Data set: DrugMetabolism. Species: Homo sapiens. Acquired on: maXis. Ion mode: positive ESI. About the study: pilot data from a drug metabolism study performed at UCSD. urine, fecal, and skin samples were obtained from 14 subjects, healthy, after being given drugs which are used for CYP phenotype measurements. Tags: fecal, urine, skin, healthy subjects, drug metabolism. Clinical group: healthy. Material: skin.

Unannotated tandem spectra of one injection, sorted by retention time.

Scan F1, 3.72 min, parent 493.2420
-----
125.0921:2.1
139.0733:1.9
143.9741:1.8
147.1082:3.0
163.0771:2.0
163.1125:1.9
170.1376:2.9
173.1287:2.2
177.1254:3.3
191.0890:1.9
212.0647:1.9
222.0359:3.5
235.0959:2.0
239.1579:1.9
243.1689:1.9
249.1511:4.0
256.1779:1.9
287.1497:2.7
288.1252:2.5
292.1456:2.2
309.0403:2.2
314.1469:2.9
330.0718:2.2
336.1484:1.9
336.1891:2.8
358.6625:2.5
421.2549:2.2
432.0816:1.9
459.2746:3.0
472.3315:2.0
473.2865:3.2
490.2909:5.0
491.2234:5.8
491.2687:13.2
491.2963:14.8
493.2416:100.0
-----

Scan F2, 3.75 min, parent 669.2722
-----
173.0960:1.0
183.1227:1.3
227.1382:2.2
265.1493:1.1
269.1455:1.1
287.1676:2.5
332.6671:1.3
335.2202:3.9
336.1617:1.4
337.1041:14.6
337.1586:1.5
337.2044:3.1
338.0720:1.1
338.1068:5.8
338.1943:1.2
349.1991:1.1
353.1018:16.8
354.0995:3.2
387.0668:1.1
489.2074:1.3
490.1985:1.4
507.2213:1.1
517.2678:1.0
529.2755:1.1
549.2386:5.0
550.2281:1.4
577.3341:1.0
609.2531:15.1
610.2574:7.5
650.3913:1.2
655.6638:1.2
666.4016:1.1
667.3037:2.0
667.3485:3.7
667.3946:2.8
669.2726:100.0
-----

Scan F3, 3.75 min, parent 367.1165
-----
105.0308:6.0
123.0768:4.3
137.0554:5.8
139.0690:4.6
153.1244:4.4
159.0206:5.2
161.1311:6.0
163.0761:4.4
172.1304:4.6
173.1076:5.8
193.1222:7.2
207.0982:4.6
209.0978:5.4
227.1649:5.0
229.1909:4.8
233.0804:11.0
249.0976:8.7
249.1382:6.8
254.1901:5.0
255.1086:5.4
258.1010:5.0
286.2256:5.0
290.2184:4.6
293.1429:6.2
318.0076:5.4
322.3437:4.4
329.2105:4.4
331.2002:6.4
341.0981:6.4
350.1797:4.6
351.2321:4.4
365.1378:91.1
365.1951:15.1
365.2339:21.5
365.3404:5.0
367.1141:100.0
-----

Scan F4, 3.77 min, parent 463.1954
-----
85.0585:2.2
111.0774:2.4
147.1177:3.3
149.0595:2.0
161.0955:2.2
175.1087:1.9
199.1430:1.9
223.0794:2.6
225.1038:2.5
251.1292:2.8
263.1275:2.2
266.1445:2.1
273.1641:3.5
289.1044:2.1
298.1733:2.9
307.1327:2.0
315.1917:1.9
321.1622:1.9
337.0941:2.4
341.1296:2.5
347.1143:6.2
351.1808:2.0
359.2299:2.7
396.1837:2.2
425.2607:4.3
431.1635:2.1
433.1967:1.9
439.2079:2.1
443.2731:4.2
460.2266:2.6
460.2900:4.0
461.2113:5.7
461.2499:9.0
461.2880:4.8
461.3452:1.9
463.1958:100.0
-----

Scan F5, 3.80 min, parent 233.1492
-----
81.0573:33.3
135.0537:17.2
149.9390:26.3
159.1185:23.2
165.0896:22.2
175.0923:22.2
176.0967:19.2
185.0884:28.3
187.1105:29.3
200.0543:26.3
233.1504:100.0
-----

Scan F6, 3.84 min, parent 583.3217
-----
119.0888:16.0
151.0720:17.2
188.0102:19.4
210.1366:16.6
211.0508:19.4
227.1452:22.9
251.9568:17.2
267.1613:40.6
269.1222:19.4
278.1926:18.9
292.1736:21.7
337.1098:70.9
337.1561:17.7
338.1010:22.9
350.2254:15.4
351.2043:18.3
366.1683:16.6
371.1768:28.0
371.2014:16.0
379.2027:16.6
379.2376:16.0
381.0877:17.7
395.2115:17.7
409.2214:26.9
423.1915:37.2
425.1721:16.6
437.2491:23.4
463.2108:16.0
506.3546:18.3
527.2506:17.7
545.2524:17.2
550.3027:16.0
580.3502:68.0
581.2401:26.9
581.3046:74.3
581.3439:100.0
-----

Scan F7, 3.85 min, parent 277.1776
-----
86.0977:1.4
95.0813:1.5
97.0964:2.0
107.0792:2.6
109.0959:3.0
121.0894:2.4
123.0743:2.3
125.0910:1.5
127.1032:4.7
128.9629:2.1
131.0798:1.7
133.0626:1.8
137.0897:2.1
139.1138:2.4
141.0864:1.8
144.0682:2.1
147.0686:2.3
149.1339:3.9
153.0498:1.9
167.1426:3.5
193.1954:1.9
195.1362:1.5
204.0476:1.7
209.1183:2.0
213.1825:1.5
213.9210:1.5
219.1586:1.8
221.1890:1.8
223.0882:2.1
230.9532:1.7
259.2103:1.5
260.1651:1.5
261.2224:2.4
262.2541:2.0
270.9620:1.5
277.1769:100.0
-----

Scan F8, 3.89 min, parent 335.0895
-----
86.1019:10.0
89.0158:10.0
111.0763:6.3
121.0596:7.6
123.0727:6.9
139.0728:6.9
141.0901:6.9
145.0934:8.8
148.0865:6.3
149.0572:17.2
159.1223:8.2
171.1132:10.3
176.9934:9.1
183.1377:7.6
189.1106:7.6
193.1064:8.2
203.0209:8.5
214.9275:6.6
219.1194:9.4
232.0837:7.6
234.1245:6.6
241.1185:7.6
259.1717:7.3
275.1646:6.6
279.0262:7.3
288.1537:8.5
293.1488:10.0
317.2065:6.6
318.1780:8.8
318.2869:7.6
324.1838:7.6
324.8881:9.4
328.1786:7.3
333.0060:9.4
333.2030:61.9
335.0915:100.0
-----

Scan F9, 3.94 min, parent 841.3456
-----
81.0356:0.7
99.0349:0.7
179.0671:0.7
203.0928:1.1
207.1467:0.8
245.1438:0.7
279.1726:1.8
335.2094:0.8
339.1953:1.3
369.1406:0.7
399.2262:0.8
459.2385:1.1
482.2432:0.8
489.0766:0.8
522.7347:0.8
523.3308:0.7
541.2361:0.9
560.1649:0.7
601.2604:1.3
661.2731:1.5
662.2744:1.0
721.3026:5.3
722.3038:2.8
723.2974:1.0
781.3256:11.7
782.3297:5.8
783.3337:3.6
783.7660:0.8
784.3364:0.9
837.4383:1.0
837.4835:0.9
839.2617:0.7
839.3425:1.5
839.4417:1.1
839.5184:1.3
841.3441:100.0
-----

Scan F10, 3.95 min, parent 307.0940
-----
81.0637:4.6
107.0779:5.6
156.0606:6.5
172.0314:6.0
175.1116:5.1
193.1164:5.3
194.0877:5.1
203.1718:4.4
215.1758:4.6
221.1090:6.3
230.0868:4.4
231.1630:5.1
232.9852:5.3
235.0859:5.8
236.8951:5.3
239.0001:4.9
245.0732:13.7
246.0744:5.3
249.0492:7.0
253.0634:7.0
263.0721:9.7
263.2034:13.7
264.1590:5.6
269.1479:6.0
273.1829:4.9
276.1637:7.9
282.1651:7.0
283.9109:5.3
287.1956:4.6
288.1482:5.3
288.2009:8.4
290.2169:5.3
291.1742:6.7
297.1511:6.5
305.1624:8.6
307.0918:100.0
-----

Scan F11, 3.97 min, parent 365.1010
-----
97.0970:5.8
119.0798:8.5
121.9874:5.8
133.0631:7.0
145.0972:7.6
149.0566:12.5
165.1095:5.8
172.0358:9.9
178.9981:5.5
181.0583:13.1
182.0461:6.4
195.0988:7.0
196.8318:5.8
205.1164:12.0
208.0727:5.5
214.1662:8.2
221.1288:6.4
249.1131:6.7
251.0299:12.8
264.1205:5.2
273.1822:7.6
281.1525:9.3
290.1128:10.2
307.1866:8.7
310.1248:6.4
319.2006:6.1
337.0899:5.5
347.1475:6.4
348.2323:7.6
348.2568:8.2
350.2011:5.5
352.6614:7.9
362.0125:7.6
363.2131:35.6
363.2690:12.5
365.1031:100.0
-----

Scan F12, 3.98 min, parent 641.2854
-----
95.0836:3.2
208.1005:2.6
209.0447:3.9
210.1153:3.2
211.1332:3.3
225.0356:2.7
227.0560:6.7
227.1278:12.3
228.1348:3.8
245.0702:6.2
257.1284:3.0
258.0964:3.0
263.0811:4.5
301.0995:4.1
315.1083:3.2
337.0922:3.0
338.1033:4.4
365.1533:2.8
393.0338:3.1
401.2205:3.0
403.2296:4.7
441.2046:2.8
453.1825:12.2
467.1820:2.8
469.2423:3.2
471.1913:4.5
472.2045:4.2
507.1440:3.6
510.2332:3.2
579.3179:2.8
602.3558:2.6
638.2679:2.7
638.4055:6.7
639.2727:3.2
639.3404:17.0
641.2833:100.0
-----

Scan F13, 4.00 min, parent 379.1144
-----
85.0596:3.7
91.0442:4.0
115.9521:4.0
125.0916:2.7
147.1157:3.5
154.0691:3.0
179.0646:3.9
194.1254:5.4
197.8123:7.0
215.1397:5.7
220.0662:3.9
231.1385:4.4
232.1153:4.0
240.1536:5.2
259.0491:2.7
262.1179:4.4
263.1067:3.5
266.1525:3.0
267.0462:4.4
279.1003:4.4
280.3349:3.4
285.0744:4.7
298.0179:3.5
301.0759:3.0
304.1617:4.4
306.1460:5.0
315.3536:6.0
319.2008:3.5
336.9607:2.8
337.8230:3.7
341.0698:4.0
343.2641:3.0
351.1567:3.2
353.2506:3.2
377.2285:7.5
379.1146:100.0
-----

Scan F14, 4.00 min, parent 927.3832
-----
147.1178:1.3
220.1370:1.4
227.1255:1.5
247.1488:1.9
247.1775:1.4
256.1439:1.7
277.1748:2.0
305.1838:1.7
308.1971:1.2
392.2423:1.4
507.2389:2.2
507.2778:1.3
510.1638:1.3
567.2522:1.9
607.3355:1.5
627.2607:2.2
667.0862:1.6
687.3031:1.5
747.3001:4.4
761.4537:1.7
763.2928:1.7
771.7843:1.5
799.4547:1.4
807.0446:1.3
807.3298:4.7
808.3349:1.3
809.2435:1.3
867.3655:16.0
868.3542:8.8
869.3654:3.5
884.7523:1.3
923.5207:1.9
924.3860:1.9
924.4739:1.8
925.2927:1.4
927.3820:100.0
-----

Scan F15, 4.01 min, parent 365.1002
-----
125.0908:2.8
143.1035:2.0
149.0731:2.1
152.9894:2.6
159.0802:3.4
162.9772:4.8
165.0848:2.1
176.0588:1.8
180.9881:20.7
181.0476:2.1
220.1301:2.3
233.8716:1.7
237.0456:2.5
237.1453:1.8
239.0874:2.0
249.0349:1.7
249.1506:3.5
255.0599:3.6
257.0322:1.7
263.1057:1.9
269.1859:1.8
278.2167:1.9
281.1371:1.8
290.1024:3.7
307.1807:2.5
311.1275:6.3
317.1000:1.9
341.0943:1.7
345.2087:3.1
349.1784:5.2
355.1440:1.8
361.1195:1.9
363.1328:1.7
363.2064:8.6
363.2599:2.3
365.0998:100.0
-----

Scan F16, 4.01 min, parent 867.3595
-----
83.0458:1.8
97.0644:2.1
149.0941:2.0
167.1051:2.0
183.0827:2.0
209.1197:2.7
227.1274:2.0
244.0439:2.0
289.1805:1.9
305.1947:4.8
351.1584:2.0
393.1624:1.8
419.1583:2.2
437.1938:3.1
451.2187:2.3
472.6685:2.1
498.9735:2.5
519.2971:1.8
585.3093:2.5
590.8411:1.8
613.3662:1.8
627.2720:2.4
645.8123:2.0
686.1812:1.8
687.3400:2.2
696.7426:2.0
747.3166:4.8
807.3380:9.8
808.3278:3.7
809.3428:2.2
811.3585:2.3
861.3452:1.9
864.4916:2.2
865.4055:3.0
865.4562:5.3
867.3597:100.0
-----

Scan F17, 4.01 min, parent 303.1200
-----
77.0018:7.8
95.0817:9.4
109.0995:7.5
137.0821:6.8
145.0977:12.3
148.0571:7.1
153.1577:7.5
195.1003:7.1
203.1090:6.2
235.1340:5.8
238.9948:9.1
245.1247:11.7
255.0959:6.5
256.1834:5.8
257.1379:5.8
259.0093:5.8
260.0475:6.8
260.1228:11.0
265.2061:5.8
272.1548:7.1
282.0602:11.0
285.0165:8.8
287.1317:6.2
293.1436:8.4
296.2002:6.2
301.1465:9.7
301.1660:14.9
301.2203:7.1
303.1212:100.0
-----

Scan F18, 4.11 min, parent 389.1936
-----
83.0435:2.5
93.0601:2.4
95.0469:3.1
123.0804:2.6
123.1164:3.5
145.0909:3.3
149.0910:2.9
162.0619:2.0
189.1068:3.0
203.1693:2.5
209.1502:3.1
223.0955:2.6
243.1104:2.5
243.2067:2.9
251.0796:3.5
257.0655:2.0
259.1266:2.5
261.1010:2.3
273.1582:4.0
275.0972:2.4
287.2553:2.1
291.1179:2.0
303.0994:2.4
305.1294:4.3
311.1486:2.8
321.1827:2.5
323.1260:3.0
325.0816:2.4
332.1486:2.3
332.2085:2.5
371.2256:2.4
379.0995:2.4
387.1771:4.5
387.2113:6.2
387.2487:4.3
389.1964:100.0
-----

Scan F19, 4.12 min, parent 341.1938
-----
109.0991:5.8
125.0845:9.0
133.0965:7.1
134.9808:9.2
134.9951:6.7
137.0910:10.9
142.0666:5.6
147.1148:6.3
152.0546:6.7
163.0744:21.1
177.0879:5.2
179.1398:5.8
198.0900:6.1
221.1243:5.6
250.1169:5.4
253.8542:6.5
255.1387:5.4
259.1521:5.4
260.1359:6.7
263.2101:5.6
275.1988:5.6
285.1155:5.4
305.2554:5.4
306.2691:4.8
319.1827:5.8
321.2462:4.8
322.2021:5.0
324.6917:6.1
326.1968:5.0
328.1259:5.0
339.0864:5.0
339.1258:5.6
339.1820:5.8
339.2119:5.2
339.2590:22.5
341.1931:100.0
-----

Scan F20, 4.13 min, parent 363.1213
-----
83.0432:6.8
111.0774:8.1
119.0808:7.8
121.0297:10.5
125.0943:13.2
127.1108:5.4
139.0337:6.5
141.0479:6.5
149.0579:11.4
163.0858:7.6
165.0742:6.2
167.0656:5.9
167.9971:5.9
171.1168:6.8
190.1146:6.2
190.9523:6.5
200.2008:5.4
201.1450:17.8
255.1111:8.1
265.0730:5.4
265.1013:6.8
277.1531:10.3
277.2164:6.2
309.1407:6.2
316.2025:8.4
316.2626:71.9
317.2663:17.6
320.1982:6.2
325.2196:7.6
341.1234:14.1
343.2489:6.5
344.2296:7.0
361.1968:7.0
361.2390:6.5
361.3217:100.0
363.1211:51.1
-----

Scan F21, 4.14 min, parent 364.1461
-----
105.0277:19.4
109.0964:18.3
136.9201:15.6
149.0108:16.7
154.9273:18.3
163.0727:36.1
175.0979:12.8
187.1252:17.8
193.1301:14.4
194.1234:16.1
195.1123:11.7
203.0696:11.7
203.1689:15.0
219.1784:13.9
230.1497:15.0
235.0898:14.4
245.1653:20.6
247.1619:13.3
249.0872:13.9
262.1997:12.2
263.0905:13.9
305.2566:13.3
311.1362:13.3
311.2660:13.9
317.1414:16.1
317.2611:47.2
331.1193:12.2
332.2356:16.7
341.1311:66.7
343.2274:12.2
344.2257:14.4
345.2406:16.1
347.1940:20.0
348.2011:17.2
361.3219:15.6
362.3261:100.0
-----

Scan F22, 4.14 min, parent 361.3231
-----
99.0799:4.5
107.0852:5.2
121.0259:7.5
127.0746:8.0
127.1106:6.1
128.0870:5.2
131.0939:5.5
147.1213:4.3
155.1040:6.8
163.0749:20.5
174.1141:6.1
179.0670:12.3
180.0655:5.5
211.0694:6.6
211.9268:9.8
222.0985:7.5
229.9385:4.3
230.1529:8.2
274.1769:6.6
283.0248:4.8
307.2784:7.5
309.1822:5.5
316.2660:96.1
317.2393:9.5
317.2675:18.6
323.0914:4.3
323.2535:4.5
337.1523:4.8
339.1608:5.2
341.1290:12.7
343.2440:9.5
344.2486:6.6
359.1848:5.0
359.2446:11.6
361.3252:100.0
-----

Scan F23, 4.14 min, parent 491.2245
-----
139.0591:4.8
145.0637:4.8
151.1069:4.6
159.0898:7.2
163.0726:22.6
177.1718:4.6
181.0983:4.6
196.1142:8.8
211.0966:5.0
211.1404:5.5
221.1222:12.1
222.1149:5.1
241.1987:5.5
247.1415:4.6
256.1886:4.6
261.1046:6.6
281.1423:4.6
286.1447:5.5
289.1217:4.6
294.1937:5.1
298.2276:5.0
308.2627:4.6
327.1952:4.6
334.2228:8.1
349.1687:4.6
352.1273:4.6
369.1945:8.6
402.3067:5.9
403.1843:4.8
413.1574:5.7
430.7012:5.5
489.2431:13.9
489.2881:12.3
489.3148:12.5
489.3750:6.8
491.2226:100.0
-----

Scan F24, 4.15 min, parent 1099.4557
-----
168.0819:0.8
175.1090:0.8
183.1185:0.8
188.1169:0.9
205.1020:0.8
247.1467:1.1
279.1681:0.8
292.0575:0.7
437.0137:0.8
478.2517:0.8
496.2843:0.7
512.3370:0.8
538.2925:1.2
577.5450:0.9
597.3179:1.2
679.3032:2.5
680.3066:0.8
739.3258:0.9
754.7661:1.1
773.4905:0.7
799.3571:1.7
859.3661:1.4
898.4222:0.9
919.3665:1.2
979.4073:4.5
980.4203:2.2
996.9642:0.7
1039.4316:8.4
1040.4269:4.3
1041.4392:2.1
1056.4338:0.8
1062.3236:0.8
1095.4943:2.6
1096.5219:2.1
1097.4235:1.4
1099.4552:100.0
-----

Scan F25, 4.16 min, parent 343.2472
-----
77.0358:4.3
95.0730:5.0
100.0424:4.5
105.0303:100.0
106.0321:6.5
111.1127:4.0
130.0471:5.7
136.9131:4.5
149.0565:65.9
150.0536:10.9
150.0768:4.2
157.0642:4.5
163.0744:19.2
164.0765:7.9
167.1091:4.8
185.0928:5.9
200.9858:4.0
205.9851:5.7
212.9831:16.2
213.9777:4.5
215.0222:4.3
230.9864:5.5
240.0035:7.4
265.0079:11.4
266.0259:5.2
269.0286:5.3
283.0241:72.4
284.0303:11.0
284.0595:5.7
285.0324:18.1
295.2290:4.8
303.0197:5.5
306.0444:4.5
326.0165:4.8
341.3558:5.0
343.2502:18.9
-----

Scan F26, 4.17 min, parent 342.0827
-----
105.0296:92.7
106.0332:9.4
149.0575:100.0
150.0607:10.5
163.9882:2.0
182.9731:4.4
194.9767:2.8
200.9857:2.5
212.9829:9.8
220.9883:3.8
238.9984:19.2
263.0168:2.3
265.0157:17.8
266.0199:2.6
266.9971:2.4
267.0148:3.4
269.0132:2.3
281.0300:7.0
283.0260:83.8
284.0299:9.7
285.0272:13.1
340.1136:4.7
342.0838:16.1
-----

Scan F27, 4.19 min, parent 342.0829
-----
105.0300:88.5
106.0342:10.0
149.0573:100.0
150.0606:14.4
163.0741:4.4
182.9711:4.8
196.9524:2.1
200.9815:2.1
212.9836:4.9
214.9893:2.6
220.9885:4.1
238.9977:15.9
265.0166:15.8
267.0149:8.3
269.0118:2.2
281.0294:5.7
282.0320:5.4
283.0258:76.2
284.0300:15.0
285.0256:12.6
286.0352:3.6
287.0259:2.8
339.1097:2.4
340.1133:9.6
342.0807:11.7
-----

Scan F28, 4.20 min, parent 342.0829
-----
105.0298:58.9
106.0328:8.0
149.0576:100.0
150.0610:9.9
163.0727:8.2
200.9953:2.7
209.0587:2.0
212.9839:4.1
220.9842:2.8
237.0054:3.1
239.0009:17.6
240.0079:2.8
265.0172:21.3
267.0173:7.1
269.0107:2.6
281.0315:5.1
283.0263:57.3
284.0273:5.5
285.0291:8.5
287.0204:2.5
340.1125:6.4
342.0824:6.7
-----

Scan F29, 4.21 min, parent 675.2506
-----
97.0998:2.7
149.0551:2.9
149.0966:2.8
166.0855:2.5
239.1351:2.5
267.0459:2.3
275.1527:2.5
337.1008:31.2
338.1056:3.4
359.1806:4.9
359.2229:2.5
360.2147:3.1
361.1971:3.5
361.2347:2.7
363.1199:7.7
363.2066:4.3
365.1360:28.6
366.1423:2.8
367.1068:2.8
371.0884:3.3
379.1506:3.2
436.1887:2.3
459.2853:2.5
475.0715:9.3
493.0828:8.9
494.0925:2.6
553.2499:50.7
554.2487:6.3
567.1925:2.3
571.2581:3.8
614.2368:2.8
655.9293:2.7
660.4275:2.3
672.3299:2.8
673.3826:5.9
675.2510:100.0
-----

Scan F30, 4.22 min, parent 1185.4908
-----
225.1295:1.1
273.1637:0.8
341.2263:0.7
365.2291:0.8
443.2534:0.9
521.2812:0.7
563.2913:0.7
623.3539:0.7
626.2733:0.7
826.3618:0.9
840.4928:0.7
845.4504:1.0
885.3807:0.7
916.6724:0.7
945.4211:1.2
946.4230:1.2
1005.4066:2.6
1006.4390:1.0
1007.4316:0.7
1013.4261:0.7
1052.3014:0.7
1065.4379:3.5
1065.4967:1.6
1066.4457:2.1
1067.3890:1.0
1067.4493:1.4
1099.4397:1.0
1125.1714:0.7
1125.4656:5.7
1126.4741:2.8
1126.5797:0.9
1127.4792:1.6
1127.8594:0.7
1127.9790:0.7
1128.5067:0.8
1185.4927:100.0
-----

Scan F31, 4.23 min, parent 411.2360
-----
99.0770:7.0
101.0556:7.5
112.0481:9.8
120.9912:7.3
121.0591:9.2
127.0713:9.2
137.0942:7.3
138.0230:7.5
149.0614:12.0
151.1569:7.8
163.0673:8.4
173.0969:6.7
173.1290:9.5
181.1245:10.1
196.1376:8.9
205.1236:10.9
206.0023:8.4
227.1018:7.0
245.0409:7.3
255.1479:8.4
285.2271:9.5
293.1674:9.5
301.0496:7.3
310.1051:8.7
337.2243:7.0
353.1649:8.4
363.1959:7.5
365.3177:8.1
373.2256:7.3
391.3101:9.2
393.1825:9.2
394.4126:7.5
399.1828:7.3
409.2148:7.8
409.2505:10.9
411.2373:100.0
-----

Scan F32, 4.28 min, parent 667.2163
-----
233.0779:2.5
309.1667:2.1
335.2197:6.2
337.1050:100.0
337.2357:5.5
338.1116:23.2
339.1112:3.7
339.2495:2.6
351.1772:3.1
353.1004:11.2
354.0973:4.5
369.1897:2.6
664.3417:2.9
664.4131:2.3
665.3275:2.9
665.4160:4.1
665.4768:3.2
-----

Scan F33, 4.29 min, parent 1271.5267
-----
217.1130:0.6
640.7529:0.7
649.6119:0.6
696.6995:0.5
710.3607:0.6
732.0462:0.6
770.4838:0.5
890.4193:0.6
972.4203:0.6
1070.4967:0.6
1091.4482:0.7
1091.4863:1.2
1130.5239:0.7
1151.4836:2.2
1152.4806:2.6
1152.5361:1.0
1172.2072:0.6
1207.4897:0.6
1211.5057:6.9
1211.6014:1.0
1212.5076:3.8
1213.5148:1.5
1214.5045:1.3
1267.5872:0.6
1269.5215:0.7
1269.5846:0.6
1271.5289:100.0
-----

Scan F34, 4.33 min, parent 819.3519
-----
137.0588:5.5
161.0935:5.0
213.1295:6.1
283.1766:5.2
337.2084:5.2
367.2188:6.8
401.2067:7.8
412.0886:5.5
417.2668:5.0
443.2331:8.7
451.2139:5.2
458.7535:5.0
459.2498:5.9
462.7482:7.6
503.2532:6.1
509.2261:5.2
519.2455:7.4
575.3340:5.0
580.3241:5.5
582.2309:6.1
627.2756:5.2
645.2465:5.5
646.4371:5.9
658.3642:5.9
665.3398:6.5
691.0682:6.3
699.3123:17.6
701.3278:6.1
715.4332:6.5
759.3328:20.3
760.3479:10.0
789.8091:5.9
816.4697:5.2
817.3113:6.3
817.7036:5.2
819.3567:100.0
-----

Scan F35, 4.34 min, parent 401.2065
-----
106.0334:2.5
115.9572:5.9
125.0871:2.0
149.0579:3.4
163.0728:3.4
199.1154:3.7
207.1075:2.2
214.1035:2.9
217.1569:2.2
223.0643:1.7
226.2296:2.3
241.0008:1.9
241.1390:2.8
249.1809:1.8
253.1432:3.4
253.1789:3.8
258.1393:2.2
271.0676:1.8
289.0718:2.7
296.2346:1.8
297.1219:2.0
300.1629:2.0
320.2577:2.0
345.1456:9.2
345.2041:2.5
347.0062:3.8
355.1819:3.7
358.9919:2.0
363.3089:2.6
363.8062:2.0
371.0729:1.8
383.1519:3.4
385.1624:1.8
399.2433:3.4
399.3026:3.8
401.2063:100.0
-----

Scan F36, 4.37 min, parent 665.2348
-----
311.1870:2.0
333.2088:2.0
337.1046:59.1
338.1096:12.7
338.1499:2.5
341.1310:2.0
351.1214:100.0
352.1236:16.2
353.1326:7.0
663.3629:5.7
663.4280:11.9
-----

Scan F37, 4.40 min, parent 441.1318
-----
97.0948:7.2
107.0442:6.0
139.0837:7.9
146.1061:5.7
147.1101:7.6
151.1541:7.6
176.9918:7.9
180.9883:5.7
207.0378:8.4
213.1648:6.0
215.0730:6.4
221.1234:6.2
239.1516:6.9
251.2445:6.4
259.1937:8.8
286.0630:6.2
292.1178:6.9
296.2314:9.3
299.2571:7.6
307.1870:6.2
312.1947:6.0
334.0789:5.7
337.2681:6.0
357.2097:6.2
379.1905:7.9
387.2356:6.4
403.2869:8.8
420.1301:6.2
423.2924:12.2
423.3679:6.9
424.2427:6.2
426.2444:6.7
438.2736:7.2
439.2722:13.6
439.3414:6.4
441.1327:100.0
-----

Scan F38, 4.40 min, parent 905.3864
-----
83.0440:5.6
191.0593:5.8
249.0128:5.5
333.1338:4.6
345.1976:6.5
358.1595:5.5
383.2077:5.3
400.8795:4.8
403.2168:4.8
403.2481:5.1
431.3991:7.7
441.2599:4.4
445.2557:7.3
451.2161:4.8
454.6996:6.0
485.2300:7.0
501.7226:4.9
508.2596:6.1
528.1838:6.0
542.7910:5.8
606.4164:4.9
685.2881:5.5
701.0516:5.1
724.3287:5.3
748.1959:4.8
785.3574:7.3
845.3711:5.6
846.3634:5.5
849.2870:4.8
901.5395:5.6
902.5220:8.0
903.3670:6.7
903.4925:6.8
903.5446:5.5
903.8284:5.1
905.3889:100.0
-----

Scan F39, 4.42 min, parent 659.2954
-----
119.0841:2.7
133.0931:2.2
147.1162:2.2
161.0919:2.3
163.1137:2.2
177.1116:2.2
179.1201:2.7
201.0604:2.5
223.8310:2.9
227.1249:3.3
229.1216:2.3
247.1999:2.5
292.1666:2.3
337.1037:11.3
339.1855:2.6
345.1802:100.0
346.1853:13.2
346.2947:2.2
347.1653:2.6
374.0440:2.6
382.1970:3.0
405.2148:2.5
435.2400:2.2
449.1111:2.2
449.7354:2.3
506.2098:2.2
514.2715:2.6
571.2175:2.4
612.5128:3.6
641.3593:2.5
656.4089:2.5
656.4667:2.6
657.2699:3.5
657.3116:2.8
657.3876:5.5
657.4335:3.0
-----

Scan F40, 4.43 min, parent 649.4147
-----
131.0731:2.7
145.0973:2.1
188.1002:2.3
221.1420:2.3
249.1110:3.1
325.6926:2.7
335.1887:3.3
337.1053:100.0
337.2367:3.2
338.1066:15.5
339.1104:5.0
339.1843:2.3
347.1850:3.4
365.1337:3.7
369.1379:2.1
475.3410:2.2
482.1939:2.3
647.3393:16.5
647.4128:6.9
649.4156:61.5
-----
